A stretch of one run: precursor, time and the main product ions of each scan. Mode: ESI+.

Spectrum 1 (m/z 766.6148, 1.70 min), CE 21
660.5325[100] 608.5662[81] 507.1150[79]
476.9619[79] 231.2667[75] 676.8141[70]
486.9095[68] 144.0960[68] 104.0240[58]

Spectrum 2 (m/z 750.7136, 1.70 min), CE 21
203.0849[100] 80.9478[31] 378.3177[18]
369.1172[16] 528.6861[14] 672.8006[14]
92.1086[14]

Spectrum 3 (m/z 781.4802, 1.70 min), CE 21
256.8210[100] 728.4773[84] 432.6941[62]
490.6519[58] 430.6969[57] 254.8237[51]
372.7372[46] 726.4805[44] 548.6135[27]
82.9449[26] 550.6053[24] 610.5595[22]
121.8773[22] 113.1316[22] 258.8189[21]
181.1355[20] 122.9356[19]

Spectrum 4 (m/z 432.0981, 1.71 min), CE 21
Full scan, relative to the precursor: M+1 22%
432.0981[100] 275.1026[15] 80.9479[11]
274.0981[9] 256.8213[6] 198.8620[4]
196.8654[4] 258.8183[3] 314.7799[3]
82.9449[3] 374.7352[2] 377.4509[2]
408.1448[2] 222.8842[2] 316.7756[2]
76.9666[2] 89.0601[2] 97.9783[2]

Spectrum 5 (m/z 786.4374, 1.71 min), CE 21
786.4362[100] 203.0855[29] 434.6912[25]
256.8211[17] 258.8179[16] 432.6947[13]
316.7768[11] 374.7354[11] 552.6061[10]
376.7319[10] 436.6865[8] 680.5046[6]
668.5219[6] 372.7388[6] 260.8159[6]
198.8616[6] 490.6526[5] 667.4987[5]
113.9182[5] 272.9081[4] 190.9864[4]
254.1573[4]

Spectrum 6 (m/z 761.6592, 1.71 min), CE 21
300.0619[100] 301.0586[98] 602.5785[67]
710.1171[64] 299.0619[62] 292.7234[59]
453.2439[57] 524.8946[57] 571.8005[56]
430.6937[54] 409.0586[48] 193.2069[46]

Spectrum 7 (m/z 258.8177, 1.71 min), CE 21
245.0505[100] 80.9478[40] 82.9448[38]
215.0402[18] 258.8175[14] 140.9036[12]
198.8619[10] 217.0199[10] 200.8593[9]
227.0403[9] 213.0251[5] 138.9064[5]
231.0336[4] 197.0297[4] 69.0207[4]
143.0225[3] 200.1676[3] 73.9582[3]
198.2259[3] 57.0670[3]

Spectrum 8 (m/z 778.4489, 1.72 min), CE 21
778.4479[100] 430.6965[31] 203.0853[30]
488.6550[24] 428.6992[23] 370.7421[21]
254.8237[20] 372.7385[15] 546.6127[14]
256.8209[14] 662.5295[12] 196.8655[12]
314.7801[12] 544.6132[8] 312.7826[7]
670.5195[7] 668.5268[7] 724.4828[7]
259.1402[7] 286.3553[5]

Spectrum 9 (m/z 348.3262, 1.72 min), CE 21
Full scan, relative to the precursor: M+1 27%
348.3262[100] 203.0852[12] 292.0013[5]
306.0176[5] 91.0542[3] 293.0015[2]
147.1891[2] 324.2556[2] 309.6769[2]
68.0275[2]

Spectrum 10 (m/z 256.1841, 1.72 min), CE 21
256.1841[100] 80.9478[46] 194.0091[17]
82.9449[16] 198.8624[15] 203.0854[13]
138.9064[11] 140.9038[10] 196.8652[7]
243.0151[3] 217.2325[2] 147.8801[2]
219.2773[2] 83.0896[2] 55.9274[2]
55.0215[2] 103.0681[2]

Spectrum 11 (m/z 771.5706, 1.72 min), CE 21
610.5634[100] 664.5314[53] 666.5248[38]
612.5609[35] 97.0011[32] 718.4955[31]
325.0728[28] 169.9853[28] 80.8900[28]
90.0995[28] 223.8028[28] 520.6515[28]
434.6911[27] 271.2364[27] 196.1369[24]

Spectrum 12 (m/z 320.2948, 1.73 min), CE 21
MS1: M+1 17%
320.2947[100] 306.0179[56] 276.0072[22]
307.0144[15] 203.0862[12] 277.0041[7]
288.0072[6] 257.9966[4] 305.0167[3]
117.9223[3] 59.0370[3] 229.0168[3]
206.1328[3] 108.8535[3] 140.0885[3]
82.1164[2]

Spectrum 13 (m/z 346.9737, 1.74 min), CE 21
291.0017[100] 305.0173[96] 346.9734[52]
203.0852[23] 260.9914[11] 272.9919[7]
262.9713[7] 276.9872[6] 275.0070[6]
290.9814[6] 242.9815[5] 287.0060[5]
316.9623[4] 111.1491[4] 332.9564[4]
309.0125[4] 197.1248[4] 254.2460[4]

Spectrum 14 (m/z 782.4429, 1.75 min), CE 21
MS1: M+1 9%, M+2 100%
782.4418[100] 256.8210[21] 432.6929[19]
430.6971[18] 548.6094[18] 372.7386[13]
203.0849[12] 490.6520[12] 254.8234[12]
314.7794[10] 258.8178[8] 374.7345[8]
666.5232[6] 606.5675[6] 196.8656[6]
550.6075[5] 664.5246[5] 546.6123[5]
608.5651[5] 434.6901[5] 488.6539[5]
316.7770[4] 82.9450[4] 428.7002[4]
312.7811[4] 370.7413[4] 726.3112[3]
198.8617[3]

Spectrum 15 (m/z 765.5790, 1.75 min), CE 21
606.5698[100] 604.5718[68] 609.5825[43]
488.6552[42] 413.1977[39] 152.9274[33]

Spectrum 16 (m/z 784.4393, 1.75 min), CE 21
784.4388[100] 256.8210[17] 432.6940[15]
434.6895[15] 490.6519[10] 548.6104[10]
374.7349[9] 550.6071[8] 372.7381[7]
316.7777[7] 258.8180[7] 430.6950[6]
314.7797[6] 254.8237[6] 376.7311[6]
198.8622[5] 668.5193[4] 552.6032[4]
176.8950[3] 436.6876[3] 678.5056[3]
82.9449[3] 691.4127[3] 664.5925[3]
645.8746[3] 404.7523[3] 267.9463[3]
200.8592[3]

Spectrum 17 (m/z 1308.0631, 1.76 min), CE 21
1308.0643[100] 782.4438[44] 780.4459[35]
784.4357[29] 203.0851[21] 664.5300[10]
666.5256[8] 958.3151[6] 786.4294[5]
778.4436[5] 1001.9763[5] 548.6097[5]
480.9989[5] 668.5261[4] 535.6984[4]
256.2802[4]

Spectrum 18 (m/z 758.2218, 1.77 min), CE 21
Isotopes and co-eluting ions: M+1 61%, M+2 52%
758.2214[100] 299.0618[25] 359.0296[15]
415.0376[14] 281.0508[13] 503.1076[11]
429.0866[11] 149.0448[10] 355.0700[8]
341.0173[6] 221.0848[5] 239.0947[3]
225.0436[3] 285.0102[2] 711.8570[2]
295.1044[2] 396.9733[2] 567.8790[2]
126.8964[2] 118.9270[2] 162.0685[2]
460.8371[2] 129.9451[2] 147.8173[2]

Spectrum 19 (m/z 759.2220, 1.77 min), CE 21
759.2217[100] 299.0616[23] 359.0281[13]
300.0627[12] 415.0361[8] 504.1063[8]
355.0700[8] 416.0334[8] 281.0508[8]
149.0449[7] 360.0299[6] 546.6131[6]
430.0900[5] 221.0849[5] 239.0950[4]
391.0196[4] 687.9750[4] 657.6097[3]
429.0868[3]

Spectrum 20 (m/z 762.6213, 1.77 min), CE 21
548.6100[100] 550.6071[80] 546.6134[76]
735.4907[58] 432.6944[56] 83.1006[53]
428.8582[51] 573.0507[49] 553.6683[44]

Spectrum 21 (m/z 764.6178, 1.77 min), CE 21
203.0857[100] 548.6093[29] 550.6082[21]
177.9282[19] 425.2836[18] 218.0412[18]
153.8651[17] 208.9908[17] 463.9240[17]
376.7993[17] 321.9446[16] 342.0419[16]

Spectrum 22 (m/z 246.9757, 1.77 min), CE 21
233.0310[100] 203.0851[48] 217.0371[13]
203.0212[12] 144.1557[10] 91.8951[9]
201.1965[9]

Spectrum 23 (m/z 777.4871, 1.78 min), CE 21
724.4844[100] 490.6518[38] 256.8203[36]
430.6951[29] 254.8241[24] 722.4891[19]
372.7379[16] 94.0337[15] 765.2704[14]
197.2375[13] 377.0015[13] 706.4846[13]
382.9286[12] 202.8993[12]

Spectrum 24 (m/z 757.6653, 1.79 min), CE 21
299.0619[100] 415.0368[65] 355.0698[62]
359.0291[57] 281.0508[55] 429.0887[52]
149.0451[35] 221.0842[33] 503.1062[27]
341.0185[27] 239.0951[23] 225.0434[22]
484.5147[13] 314.7884[13] 635.7958[13]
255.3023[12] 293.2558[11] 552.6211[11]
85.0990[11] 105.1171[11] 139.0462[10]
257.8562[10]

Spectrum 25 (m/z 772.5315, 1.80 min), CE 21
203.0858[100] 666.5239[77] 664.5278[42]
432.6903[19] 550.6068[18] 80.9481[18]
299.0614[17] 326.7150[17] 505.9239[16]
164.1809[16] 488.6562[15] 105.0913[15]
289.7359[14] 447.0418[14] 489.3831[13]

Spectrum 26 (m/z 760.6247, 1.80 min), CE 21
299.0612[100] 548.6124[48] 431.0876[41]
355.0704[35] 281.0516[35] 149.0448[33]
416.0369[33] 301.0604[31] 417.0359[29]
429.0861[28] 415.0363[28] 300.0626[28]
359.0296[27] 221.0847[26] 357.0662[26]
283.0480[25] 590.9252[23] 604.9405[23]
503.1046[19] 355.9976[18] 233.8695[17]
106.9028[16] 383.1494[16] 238.9963[16]

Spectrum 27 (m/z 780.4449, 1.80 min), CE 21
780.4448[100] 430.6958[22] 203.0853[18]
254.8235[17] 488.6531[16] 256.8211[16]
432.6939[12] 372.7381[12] 490.6519[10]
546.6129[10] 314.7799[10] 428.6996[8]
548.6115[8] 196.8652[7] 312.7825[7]
664.5278[6] 370.7403[5] 604.5723[5]
374.7350[5] 198.8627[5] 598.7336[3]
139.8610[3] 454.7353[3]

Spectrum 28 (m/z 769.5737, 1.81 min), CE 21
608.5658[100] 610.5639[71] 548.6110[48]
181.1585[39] 205.8570[37] 222.8419[36]
159.1903[35] 80.9483[34] 168.8434[31]

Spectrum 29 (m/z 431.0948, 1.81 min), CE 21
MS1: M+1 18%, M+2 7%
431.0946[100] 274.0988[23] 273.0903[4]
80.9478[4] 181.0648[2] 196.8651[2]
256.8209[2] 314.7792[2] 257.0963[1]
198.8626[1] 98.9841[1] 82.9449[1]
208.9538[1] 196.7849[1] 357.7148[1]
233.0798[1] 204.0305[1]

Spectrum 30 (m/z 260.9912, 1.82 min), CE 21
247.0471[100] 82.9446[73] 255.0415[50]
229.0358[49] 106.0300[47] 174.9055[47]
177.8324[45] 129.8322[43]

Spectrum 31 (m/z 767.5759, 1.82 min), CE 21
203.0852[100] 608.5665[43] 606.5699[24]
377.4114[19] 332.9011[18] 414.9632[18]
101.0827[18] 396.6573[18] 342.9044[18]
566.6656[17]

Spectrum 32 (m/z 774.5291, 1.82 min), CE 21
668.5208[100] 666.5243[46] 550.6082[43]
562.8934[29] 548.6144[27] 576.9080[26]
553.3843[24] 722.4769[24] 91.9301[21]

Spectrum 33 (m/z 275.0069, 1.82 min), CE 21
201.0915[100] 260.9907[94] 106.8852[69]
104.0323[69] 259.8625[69] 218.8873[67]
169.1060[67]

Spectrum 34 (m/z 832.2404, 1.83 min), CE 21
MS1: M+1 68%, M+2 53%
832.2398[100] 355.0698[57] 299.0623[20]
415.0352[13] 281.0514[11] 359.0295[9]
221.0842[9] 239.0950[7] 559.5321[6]
497.0558[6] 249.7681[6] 384.3733[5]
257.9103[5] 283.2729[5] 269.3002[5]

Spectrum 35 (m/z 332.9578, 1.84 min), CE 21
291.0019[100] 276.9860[59] 332.9579[37]
305.0173[18] 275.0069[14] 309.0123[8]
203.0855[7] 303.0379[7] 294.9968[6]
272.9910[5] 260.9910[5] 246.9754[4]
256.9956[3] 323.0281[3] 258.9759[3]
262.9705[3] 318.9436[2] 287.0068[2]
317.0164[2] 294.9772[2] 328.6896[2]
109.0814[2] 148.9577[1]

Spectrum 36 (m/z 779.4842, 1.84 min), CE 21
726.4801[100] 432.6907[43] 256.8209[41]
430.6953[38] 490.6534[32] 254.8239[31]
724.4835[31] 372.7373[29] 562.3135[28]
374.7361[27] 632.7433[27] 375.4299[27]
302.9821[27] 258.0028[26] 691.3340[26]

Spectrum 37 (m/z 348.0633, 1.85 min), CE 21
306.0178[100] 348.0649[96] 292.0024[95]
291.0019[25] 305.0174[18] 261.9914[13]
273.9910[8] 277.9851[7] 202.0896[6]
276.0067[6] 310.0130[5] 135.9037[5]
78.9527[4]

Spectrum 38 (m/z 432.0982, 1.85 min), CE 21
432.0977[100] 275.1028[17] 80.9478[10]
274.0977[5] 82.9450[4] 56.9362[3]
198.8616[3] 126.8763[3] 74.1084[3]
300.9341[3] 116.9500[3] 132.0408[3]
220.9787[3] 51.9483[3] 90.9926[3]
294.2466[2]

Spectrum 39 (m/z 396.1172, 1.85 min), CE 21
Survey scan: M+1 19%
202.0898[100] 332.9578[92] 337.1682[72]
54.8976[70] 238.2350[65] 259.0630[64]
191.8417[60] 114.9679[59] 337.1423[58]
68.0705[57]

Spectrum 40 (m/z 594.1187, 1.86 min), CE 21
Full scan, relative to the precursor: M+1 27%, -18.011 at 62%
485.2745[100] 252.7639[94] 574.0325[78]
161.8764[76] 234.7850[69]

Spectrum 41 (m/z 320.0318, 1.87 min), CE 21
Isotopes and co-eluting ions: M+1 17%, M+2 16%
320.0338[100] 306.0179[99] 276.0070[49]
277.9873[7] 305.0180[7] 257.9971[6]
275.0072[6] 292.0029[6] 307.0148[4]
273.9924[4] 288.0069[4] 277.0053[4]
252.0401[4]

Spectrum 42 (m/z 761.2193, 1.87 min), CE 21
761.2211[100] 184.0734[15] 299.0616[13]
504.1054[9] 714.8577[9] 283.0492[8]
417.0378[8] 413.0567[8]

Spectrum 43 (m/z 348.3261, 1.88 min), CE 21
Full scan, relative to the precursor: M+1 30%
348.3262[100] 292.0022[53] 306.0177[51]
292.9988[21] 307.0154[17] 291.0012[11]
305.0172[9] 273.9918[6] 261.9912[6]
310.0128[5] 324.0285[3] 277.9882[3]
254.8421[2] 93.0472[2] 340.7128[2]
56.0299[2] 316.2140[2]

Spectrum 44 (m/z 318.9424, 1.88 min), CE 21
305.0174[100] 275.0068[46] 318.9425[7]
287.0065[7] 256.9961[6] 276.9857[5]
291.0006[4] 203.0850[4] 293.0175[2]
262.9704[2] 260.9913[2] 272.9929[2]
244.9962[1]

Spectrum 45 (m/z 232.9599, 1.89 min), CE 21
219.0154[100] 189.0057[19] 215.0212[19]
203.0211[16] 201.0055[14] 121.9612[11]
157.8381[11] 114.1422[10] 128.0634[10]

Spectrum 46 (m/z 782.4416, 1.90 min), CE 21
782.4415[100] 432.6942[20] 430.6958[17]
256.8208[14] 372.7385[14] 374.7349[11]
490.6516[11] 314.7785[10] 548.6099[10]
370.7436[9] 254.8241[9] 258.8177[8]
550.6086[7] 664.5249[6] 316.7773[6]
367.9091[6] 471.4260[6] 293.0712[6]
375.3293[5] 196.8658[5] 724.4749[5]
378.4032[5] 488.6556[5] 546.6129[5]
190.9392[5] 627.6439[5] 780.5989[5]
469.4853[5]

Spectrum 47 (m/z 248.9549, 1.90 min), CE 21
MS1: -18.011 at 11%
248.9549[100] 80.9479[20] 118.8510[10]
235.0284[10] 164.9478[9] 189.0460[9]
165.1261[9]

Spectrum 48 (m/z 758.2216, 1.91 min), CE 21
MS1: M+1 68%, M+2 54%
758.2209[100] 299.0614[29] 281.0515[21]
359.0290[19] 355.0685[15] 415.0373[13]
429.0876[12] 341.0178[11] 149.0449[11]
503.1074[9] 221.0844[9] 239.0948[7]
225.0429[5] 344.9763[4] 285.0105[3]
167.0552[3] 114.0890[3] 382.4023[3]
121.9375[3] 189.8885[3] 296.9143[2]
312.0614[2] 725.0726[2] 245.8989[2]

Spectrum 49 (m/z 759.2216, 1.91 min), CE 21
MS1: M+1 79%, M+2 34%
759.2219[100] 299.0616[19] 415.0362[11]
281.0513[10] 300.0624[8] 359.0290[8]
239.0939[8] 355.0694[7] 149.0448[7]
356.0716[7] 504.1080[7] 429.0903[7]
430.0882[6] 360.0273[6] 341.0171[5]
416.0390[5] 383.9722[4] 221.0848[4]
590.9287[3] 92.1044[3] 742.1821[3]
104.9664[3] 207.9814[3]

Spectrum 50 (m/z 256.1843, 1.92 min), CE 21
256.1841[100] 80.9478[26] 194.0091[12]
203.0851[9] 198.8622[9] 82.9450[8]
138.9064[7] 243.0159[4] 140.9035[3]
196.8647[3] 222.7831[2]

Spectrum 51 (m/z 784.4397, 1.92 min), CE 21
784.4379[100] 432.6937[20] 256.8210[18]
374.7364[15] 258.8175[15] 434.6904[14]
254.8245[13] 492.6507[13] 102.1275[13]
550.6052[10] 372.7381[9] 490.6511[8]
667.2649[8] 172.0079[8] 300.8525[8]
198.2280[8]

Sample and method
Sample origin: Homo sapiens; human cytomegalovirus
Instrument: Thermo Orbitrap Exploris 240
Preparation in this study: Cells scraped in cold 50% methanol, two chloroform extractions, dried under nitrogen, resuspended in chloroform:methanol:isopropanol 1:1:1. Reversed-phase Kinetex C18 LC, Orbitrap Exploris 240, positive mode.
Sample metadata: material: cultured primary fibroblast cells; method: positive mode, reversed phase C18; time: 72 hours post infection; treatment: HCMV infection with phosphonoacetic acid; dose: 100 ug/mL; strain: primary human foreskin fibroblasts (HFF)
Project: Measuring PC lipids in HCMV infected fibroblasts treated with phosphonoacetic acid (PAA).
